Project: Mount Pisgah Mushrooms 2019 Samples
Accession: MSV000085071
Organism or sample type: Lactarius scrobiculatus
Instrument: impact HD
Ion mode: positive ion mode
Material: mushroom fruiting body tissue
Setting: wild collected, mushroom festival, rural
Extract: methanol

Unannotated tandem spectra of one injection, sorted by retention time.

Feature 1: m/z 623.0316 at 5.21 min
mz:
623.0321,540.0034,477.9838,558.0142,455.9827,475.9899,393.9614,331.9439,415.9657,413.9707,541.0085,351.9502,457.9781,353.9450,290.9182,559.0182
INTENSITY:
1.00,0.81,0.31,0.25,0.18,0.18,0.15,0.11,0.11,0.10,0.10,0.06,0.05,0.05,0.04,0.04

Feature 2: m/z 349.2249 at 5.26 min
mz:
349.2244,209.0988,347.2067,139.0877,139.0120,347.2584
INTENSITY:
1.00,0.03,0.03,0.03,0.02,0.02

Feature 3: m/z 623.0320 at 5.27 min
mz:
623.0320,540.0039,477.9845,558.0145,393.9637,475.9883,455.9817,415.9636,541.0067,413.9695,331.9427,289.9300,351.9509,314.1998,457.9786
INTENSITY:
1.00,0.84,0.29,0.23,0.17,0.17,0.14,0.11,0.09,0.08,0.07,0.04,0.04,0.04,0.04

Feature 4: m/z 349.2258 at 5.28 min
mz:
349.2250,201.1151,314.2054,105.0426,293.1133,184.0915,270.1367
INTENSITY:
1.00,0.04,0.04,0.04,0.04,0.04,0.04

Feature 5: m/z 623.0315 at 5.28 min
mz:
623.0316,540.0044,477.9846,558.0167,475.9906,455.9840,393.9614,413.9733,331.9431,541.0043,415.9646,351.9479,314.2008,457.9763,289.9316,353.9451
INTENSITY:
1.00,0.93,0.30,0.29,0.18,0.17,0.14,0.13,0.12,0.09,0.08,0.07,0.06,0.05,0.04,0.04

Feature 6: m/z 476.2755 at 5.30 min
mz:
244.1178,476.2743,245.1205,366.1956
INTENSITY:
1.00,0.98,0.16,0.07

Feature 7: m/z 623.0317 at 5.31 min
mz:
623.0307,540.0032,477.9855,558.0150,393.9623,475.9897,455.9817,415.9648,413.9691,331.9432,541.0077,289.9315,351.9529,298.1670,395.9594,457.9785,478.9816,353.9453
INTENSITY:
1.00,0.84,0.33,0.25,0.18,0.17,0.14,0.11,0.11,0.10,0.10,0.06,0.06,0.05,0.04,0.04,0.04,0.04

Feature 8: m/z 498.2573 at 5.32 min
mz:
498.2593,419.2504,201.1096,231.1198,229.1050,173.1116,420.2547,236.1332,233.0985,264.0830,203.1267,227.1248,177.1076,481.2854,470.2626,147.0931,185.1113,245.1058,105.0420,217.1059,435.2416,219.1191
INTENSITY:
1.00,0.47,0.14,0.12,0.12,0.12,0.11,0.10,0.10,0.09,0.09,0.06,0.06,0.06,0.06,0.06,0.06,0.06,0.05,0.05,0.05,0.05

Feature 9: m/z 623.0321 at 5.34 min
mz:
623.0314,540.0040,477.9830,558.0139,475.9889,393.9618,455.9829,415.9644,413.9694,331.9455,541.0049,457.9786,351.9495,298.1684,559.0162,289.9286,333.9384
INTENSITY:
1.00,0.76,0.30,0.27,0.18,0.18,0.15,0.12,0.10,0.09,0.08,0.06,0.06,0.05,0.05,0.04,0.04

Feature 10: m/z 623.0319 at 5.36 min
mz:
623.0316,540.0045,477.9861,558.0147,393.9636,475.9888,455.9814,413.9711,415.9655,331.9436,541.0081,351.9527,353.9465,457.9845,289.9299,373.9590,314.2007,333.9391,291.9265,329.9476,309.9383
INTENSITY:
1.00,0.94,0.35,0.29,0.23,0.20,0.18,0.14,0.12,0.11,0.11,0.07,0.06,0.06,0.05,0.05,0.05,0.05,0.04,0.04,0.04

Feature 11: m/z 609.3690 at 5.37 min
mz:
609.3677,335.2090,314.2031,227.1241,352.1857,333.1932,607.3168,245.1395,363.2057,203.1249,187.1298,201.1082,380.1699,398.1881,563.3586,298.1693,301.1910,360.2050,277.0781,315.2069,215.1216,333.1628
INTENSITY:
1.00,0.26,0.11,0.11,0.09,0.07,0.07,0.06,0.06,0.05,0.05,0.05,0.05,0.05,0.05,0.04,0.04,0.04,0.04,0.04,0.04,0.04

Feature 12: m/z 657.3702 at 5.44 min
mz:
657.3696,298.1694,331.2124,655.3816,643.3455,373.1960,240.1624,655.3055,449.2910,450.2995,382.1921,613.3752,316.1909,642.3474,347.2082,493.2771,448.2946,464.3175,361.2108,654.4018
INTENSITY:
1.00,0.02,0.01,0.01,0.01,0.01,0.01,0.01,0.01,0.01,0.01,0.01,0.01,0.01,0.01,0.01,0.01,0.01,0.01,0.01

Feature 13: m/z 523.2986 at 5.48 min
mz:
289.1272,523.2994,521.2833,257.1361,271.1137,229.1071,184.0531,337.2634,201.1085,290.1304,491.2690,521.3388,231.1206,258.1436,275.1157,520.2674,187.1268,504.3124,520.3036,203.1281,245.1031,270.1368
INTENSITY:
1.00,0.64,0.41,0.40,0.24,0.17,0.15,0.10,0.10,0.09,0.09,0.08,0.08,0.08,0.08,0.08,0.07,0.07,0.07,0.07,0.06,0.06

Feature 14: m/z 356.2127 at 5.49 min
mz:
328.2165,198.1090,310.2041,213.1336,329.2198,194.0987,254.1389,282.2089,197.1135,171.0960,298.1680,208.1152,199.1127,311.2069,313.1916,138.0311
INTENSITY:
1.00,0.33,0.24,0.20,0.19,0.10,0.09,0.09,0.08,0.07,0.07,0.07,0.05,0.05,0.04,0.04

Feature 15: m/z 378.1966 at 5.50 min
mz:
350.2000,282.2084,378.1960,351.2010,239.1537,173.1124,333.1974,214.1338,376.2741,306.1500
INTENSITY:
1.00,0.28,0.20,0.12,0.11,0.07,0.05,0.05,0.05,0.05

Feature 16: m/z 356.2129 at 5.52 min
mz:
328.2170,198.1093,298.2037,310.2042,242.1377,213.1330,329.2211,254.1394,282.2086,194.0982,298.1678,197.1133,226.1074,171.0951,208.1158,214.1399,199.1123,299.2096,311.2100,138.0301,256.1538,313.1919
INTENSITY:
1.00,0.47,0.40,0.29,0.26,0.26,0.18,0.15,0.15,0.14,0.14,0.14,0.11,0.11,0.10,0.09,0.06,0.06,0.05,0.05,0.04,0.04

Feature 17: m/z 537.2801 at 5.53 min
mz:
491.2738,535.2991,492.2757,537.2783,245.1373,229.1032,291.1834,201.1086,245.1019,459.2444,247.1132,277.0907,213.1111,287.1147,246.1409,217.1052,203.1198,535.4214,185.1143,227.1266,272.1186,305.2355
INTENSITY:
1.00,0.60,0.51,0.48,0.40,0.27,0.19,0.17,0.17,0.17,0.15,0.14,0.13,0.11,0.11,0.10,0.09,0.09,0.09,0.09,0.08,0.08

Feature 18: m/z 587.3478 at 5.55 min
mz:
227.1264,245.1387,199.1303,228.1291,355.1922,246.1429
INTENSITY:
1.00,0.37,0.17,0.13,0.05,0.05

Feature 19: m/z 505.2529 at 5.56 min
mz:
271.1170,257.1002,505.2525,272.1199,259.1166,201.1086,258.1041,229.1034,302.1358,231.1218,503.2830,203.1267,275.1137,260.1148
INTENSITY:
1.00,0.80,0.44,0.22,0.15,0.13,0.12,0.10,0.08,0.07,0.05,0.05,0.05,0.04

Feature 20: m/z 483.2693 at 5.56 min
mz:
217.1053,203.1244,231.1212,185.1121,175.1286,105.0422,218.1086,147.0570,189.1077,207.1205,232.1233,204.1301,161.1112,171.0961,157.0785,159.0948,173.1127,175.0547,235.1176,249.1321,119.0603,215.1257
INTENSITY:
1.00,0.92,0.80,0.41,0.32,0.28,0.25,0.20,0.18,0.17,0.17,0.16,0.13,0.12,0.11,0.11,0.11,0.10,0.10,0.09,0.09,0.08

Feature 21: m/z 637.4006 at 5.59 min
mz:
637.3997,329.1958,635.3243,121.0752,330.2014,308.1465,315.1731,391.2354,229.1091,344.2172,189.1069,382.1837,184.0491,623.3769,635.3760,122.0767,271.1146,357.2071,333.2318,347.1800,217.1061,445.2327
INTENSITY:
1.00,0.14,0.02,0.02,0.02,0.02,0.02,0.02,0.02,0.02,0.02,0.02,0.02,0.02,0.02,0.02,0.02,0.02,0.02,0.02,0.02,0.02

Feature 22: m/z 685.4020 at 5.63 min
mz:
685.4020,622.0354,683.4218,328.2148,682.4236,326.2005,670.3651,524.3215,201.1097,343.1921,316.1922,371.2062,372.2154,476.3377,405.2294,372.1850,642.4175,641.4104,268.1919,477.3309,461.2986,682.3854
INTENSITY:
1.00,0.01,0.01,0.01,0.01,0.01,0.01,0.01,0.01,0.01,0.01,0.01,0.01,0.01,0.01,0.01,0.01,0.01,0.01,0.01,0.01,0.01

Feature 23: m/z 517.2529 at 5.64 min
mz:
271.1165,269.1006,272.1200
INTENSITY:
1.00,0.18,0.14

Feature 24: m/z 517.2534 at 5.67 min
mz:
271.1175,517.2551,272.1192,269.1008,473.2603,253.1046,203.1254,515.2346,515.2827,231.1219,187.1292,254.1091,302.1626,184.0536,441.2300,287.1091,173.1124,270.1039,474.2624,213.1123,215.0902,242.1103
INTENSITY:
1.00,0.29,0.20,0.19,0.13,0.13,0.11,0.11,0.08,0.08,0.07,0.07,0.07,0.07,0.07,0.07,0.06,0.06,0.06,0.05,0.05,0.05

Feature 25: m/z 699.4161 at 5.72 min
mz:
699.4171,340.2154,374.2024,696.4432,270.1351,697.4365,337.2661,465.2927,469.3290,282.2033,375.2101,341.2159,372.1895,524.3293,316.2015,430.2544,697.3338
INTENSITY:
1.00,0.02,0.02,0.01,0.01,0.01,0.01,0.01,0.01,0.01,0.01,0.01,0.01,0.01,0.01,0.01,0.01

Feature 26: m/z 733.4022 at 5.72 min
mz:
733.4019,374.2025,731.3806,586.3157,377.2608,300.1498,730.3983,403.1487,505.2922,184.0540,375.2067,503.2394,298.1290,302.1426,502.2563,714.3648,176.0410,600.3362,272.1233,265.0742,584.3177,356.1747
INTENSITY:
1.00,0.30,0.20,0.19,0.16,0.16,0.14,0.12,0.12,0.11,0.10,0.10,0.10,0.09,0.09,0.09,0.08,0.08,0.08,0.08,0.08,0.08

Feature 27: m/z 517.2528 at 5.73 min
mz:
271.1165,514.2858,231.1225,269.0990,517.2533,515.3463,217.1377,289.1323,272.1165,515.2373,242.1396,256.1535,203.1258,270.1074,184.0520,228.1301,300.1495,457.2299,515.3065,204.1287,237.1272,377.2058
INTENSITY:
1.00,0.16,0.16,0.12,0.12,0.11,0.10,0.10,0.09,0.09,0.09,0.08,0.08,0.08,0.07,0.06,0.06,0.06,0.06,0.06,0.06,0.06

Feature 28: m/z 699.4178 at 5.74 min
mz:
699.4181,270.1347,340.2175,316.1942,684.3898,430.2665,282.2065,449.2879,685.3939,428.2465
INTENSITY:
1.00,0.01,0.01,0.01,0.01,0.01,0.01,0.01,0.01,0.01

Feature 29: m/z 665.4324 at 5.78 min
mz:
665.4319,663.4669,338.1985,491.3415,282.2075,490.3430,622.0284,294.2097,492.3586,340.2085,577.4471,270.2074,621.4485
INTENSITY:
1.00,0.02,0.01,0.01,0.01,0.01,0.01,0.01,0.01,0.01,0.01,0.01,0.01

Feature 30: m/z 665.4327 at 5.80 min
mz:
665.4324,622.0289,490.3409,384.1871,385.1892,331.2159,282.2098,203.1280,286.1699,535.3271,663.4669,492.3599,662.3523,256.1523,550.3561,302.1587,663.3712,226.1419,494.3773,577.4485,270.1351,491.3420
INTENSITY:
1.00,0.02,0.02,0.01,0.01,0.01,0.01,0.01,0.01,0.01,0.01,0.01,0.01,0.01,0.01,0.01,0.01,0.01,0.01,0.01,0.01,0.01
